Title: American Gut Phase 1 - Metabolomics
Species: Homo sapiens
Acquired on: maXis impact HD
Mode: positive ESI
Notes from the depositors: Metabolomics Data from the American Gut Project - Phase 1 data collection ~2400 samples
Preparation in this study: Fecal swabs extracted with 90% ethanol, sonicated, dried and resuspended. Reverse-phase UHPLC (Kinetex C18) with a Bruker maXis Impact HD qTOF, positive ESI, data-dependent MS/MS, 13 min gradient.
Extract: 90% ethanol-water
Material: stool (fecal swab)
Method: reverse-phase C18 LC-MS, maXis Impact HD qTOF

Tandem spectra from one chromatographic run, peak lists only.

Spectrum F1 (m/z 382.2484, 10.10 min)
(87.0431 1000)
(295.1953 917)
(382.2482 833)
(85.0272 729)
(338.3413 583)
(313.2427 562)
(380.3191 542)
(321.1382 500)
(82.9432 479)
(95.0880 417)

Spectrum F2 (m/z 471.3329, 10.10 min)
(471.3278 1000)
(469.3201 108)
(468.3590 95)
(80.9470 88)
(101.0739 75)
(187.0389 64)
(231.2058 64)
(299.2609 64)
(149.0188 62)
(401.0068 59)

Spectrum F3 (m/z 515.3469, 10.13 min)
(515.3477 1000)
(355.1825 101)
(469.3123 101)
(203.0686 96)
(283.2578 81)
(513.3646 80)
(435.3749 65)
(512.5110 65)
(217.1606 58)
(283.1742 58)

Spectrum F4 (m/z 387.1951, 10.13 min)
(387.1996 1000)
(385.2607 308)
(341.1895 107)
(342.1973 84)
(128.0673 49)
(211.2291 38)
(82.9458 36)
(234.1858 35)
(371.2136 35)
(325.0082 33)

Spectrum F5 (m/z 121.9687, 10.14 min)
(121.9652 1000)
(122.0969 350)
(121.0973 87)
(122.0661 55)

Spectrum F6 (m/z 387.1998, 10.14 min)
(387.1982 1000)
(385.2501 388)
(385.2891 137)
(341.1973 107)
(82.9453 79)
(259.0938 65)
(216.9231 61)
(184.1686 51)
(322.3207 51)
(384.8974 49)

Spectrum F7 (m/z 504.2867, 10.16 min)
(504.2863 1000)
(457.2783 530)
(485.3502 223)
(353.2369 205)
(501.3817 181)
(460.9896 163)
(298.9776 145)
(341.1768 145)
(382.2314 145)
(458.2782 145)

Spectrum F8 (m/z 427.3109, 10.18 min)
(165.0891 1000)
(303.2415 915)
(229.9358 787)
(104.9946 766)
(84.0448 745)
(256.9697 617)
(231.0454 532)
(141.0699 468)
(425.3432 468)
(137.0810 447)

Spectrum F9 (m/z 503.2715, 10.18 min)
(457.2818 1000)
(501.3605 461)
(437.1922 439)
(421.8748 396)
(501.3136 384)
(435.2758 352)
(365.1855 319)
(415.2257 319)
(458.2737 297)
(80.9524 286)

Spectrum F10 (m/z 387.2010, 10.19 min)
(387.2000 1000)
(385.2587 333)
(385.2956 203)
(385.2124 87)
(371.2211 79)
(341.0488 72)
(126.0140 68)
(250.9764 67)
(166.9966 57)
(83.0814 55)

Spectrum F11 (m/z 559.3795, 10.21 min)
(559.3875 1000)
(557.3834 110)
(556.4386 70)
(515.3206 63)
(515.4076 51)
(87.0417 38)
(490.3569 37)
(262.2548 33)
(313.3737 33)
(513.7070 33)

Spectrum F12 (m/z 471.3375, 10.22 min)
(408.2701 1000)
(420.0641 919)
(469.2929 919)
(469.3260 892)
(349.1855 865)
(294.2240 811)
(171.1384 703)
(466.8769 703)
(82.9425 676)
(211.0684 676)

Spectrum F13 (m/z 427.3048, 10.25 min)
(427.3027 1000)
(317.2561 70)
(277.1760 68)
(425.2079 63)
(90.9752 47)
(242.2828 47)
(165.0861 45)
(399.2686 41)
(361.1864 36)
(384.9725 36)

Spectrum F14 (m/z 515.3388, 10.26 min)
(512.5139 1000)
(469.3254 808)
(177.1235 673)
(367.3535 596)
(451.2886 596)
(508.2419 596)
(512.3130 558)
(283.2661 539)
(471.3300 519)
(473.2751 481)

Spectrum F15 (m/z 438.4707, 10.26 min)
(98.9835 1000)
(438.4743 539)
(252.1414 154)
(423.2539 147)
(279.1837 125)
(242.2934 92)
(227.1947 84)
(395.1334 84)
(371.1545 81)
(207.9713 77)

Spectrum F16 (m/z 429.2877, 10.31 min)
(427.3043 1000)
(410.1381 120)
(360.2990 93)
(205.0901 78)
(163.1109 69)
(311.3131 69)
(184.1439 64)
(221.1319 64)
(384.2312 61)
(121.0989 54)

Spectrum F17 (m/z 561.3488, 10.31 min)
(559.3802 1000)
(559.5109 203)
(559.3047 128)
(310.3025 113)
(515.3170 98)
(282.2794 83)
(503.3486 81)
(299.1562 71)
(359.2792 71)
(363.2633 64)

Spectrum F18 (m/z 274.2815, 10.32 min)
(274.2786 1000)
(109.0649 117)
(212.2401 114)
(256.2680 93)
(106.0839 71)
(206.9686 68)
(203.1325 52)

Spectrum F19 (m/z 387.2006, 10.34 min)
(387.1957 1000)
(385.2576 304)
(341.1931 185)
(367.2499 60)
(283.1540 58)
(324.3340 58)
(284.2456 42)
(385.1697 33)

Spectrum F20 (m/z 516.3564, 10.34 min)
(516.3624 1000)
(78.9025 122)
(474.1980 109)
(419.0682 100)
(476.0038 84)
(513.4106 69)
(264.2798 66)
(265.2601 66)
(353.1488 66)
(473.1281 66)

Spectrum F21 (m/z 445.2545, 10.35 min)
(443.2961 1000)
(443.3355 908)
(399.2347 333)
(165.0942 246)
(400.3808 164)
(443.2083 159)
(82.9438 133)
(405.1575 133)
(426.7223 133)
(442.3522 113)

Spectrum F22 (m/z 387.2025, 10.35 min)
(387.2026 1000)
(385.2574 230)
(385.2936 113)
(95.0877 65)
(342.1925 59)
(371.1915 54)
(220.9671 43)
(301.0292 43)
(87.0444 41)
(283.1498 41)

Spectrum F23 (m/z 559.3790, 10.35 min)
(559.3805 1000)
(556.3628 91)
(515.3210 71)
(181.0908 54)
(203.1332 53)
(423.2530 53)
(527.1129 51)
(541.3599 51)
(87.0479 48)
(130.0803 48)

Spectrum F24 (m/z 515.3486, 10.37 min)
(515.3532 1000)
(512.3295 107)
(283.2585 74)
(84.0443 48)
(496.3699 45)
(228.1939 43)
(457.3472 43)
(492.8146 43)
(133.9715 42)
(281.1119 40)

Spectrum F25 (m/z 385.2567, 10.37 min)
(383.2762 1000)
(385.2573 889)
(341.1954 357)
(97.0643 175)
(87.0491 164)
(237.1456 158)
(261.1698 158)
(179.0671 152)
(321.3125 152)
(341.1544 135)

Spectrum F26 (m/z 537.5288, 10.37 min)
(282.2817 1000)
(537.5358 390)
(299.3043 311)
(281.2920 197)
(489.7925 107)
(479.3174 91)
(89.0591 86)
(283.2852 84)
(535.2687 84)
(311.2924 81)

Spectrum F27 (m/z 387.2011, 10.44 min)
(387.1984 1000)
(385.2531 291)
(283.1545 100)
(385.3067 91)
(341.1949 81)
(342.2043 51)
(307.1552 39)
(385.3615 37)
(317.1699 36)
(159.1147 34)

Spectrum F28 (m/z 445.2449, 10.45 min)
(445.2413 1000)
(443.2995 185)
(443.3357 179)
(399.2384 127)
(400.2380 56)
(221.0478 45)
(152.0734 39)
(118.0908 38)
(442.3124 38)
(442.2333 36)

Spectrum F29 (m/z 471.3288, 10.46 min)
(471.3278 1000)
(469.2314 60)
(219.0594 50)
(468.5497 49)
(149.1339 44)
(439.3417 44)
(468.2735 43)
(187.0021 41)
(235.0614 40)
(284.1811 40)

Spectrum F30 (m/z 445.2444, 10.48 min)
(445.2410 1000)
(443.2931 233)
(443.3416 120)
(399.2340 83)
(400.2363 66)
(314.1437 37)
(427.3117 33)
(427.3643 32)
(397.3010 29)
(442.2842 29)

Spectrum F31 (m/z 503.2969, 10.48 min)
(501.3398 1000)
(501.3766 608)
(163.1545 471)
(457.2745 432)
(200.0727 304)
(172.9789 275)
(403.2289 265)
(459.2953 265)
(419.8135 255)
(202.8755 235)

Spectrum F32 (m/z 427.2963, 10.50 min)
(427.3018 1000)
(425.1802 115)
(184.1717 73)
(425.3243 66)
(149.0977 59)
(80.9481 55)
(119.0829 55)
(223.1319 53)
(243.0435 53)
(128.1161 51)

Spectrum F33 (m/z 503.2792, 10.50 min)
(503.2800 1000)
(457.2745 106)
(139.1107 43)
(399.2357 40)
(501.3709 40)
(435.0128 37)
(437.2022 37)
(437.9056 33)
(501.3216 33)
(432.3453 30)
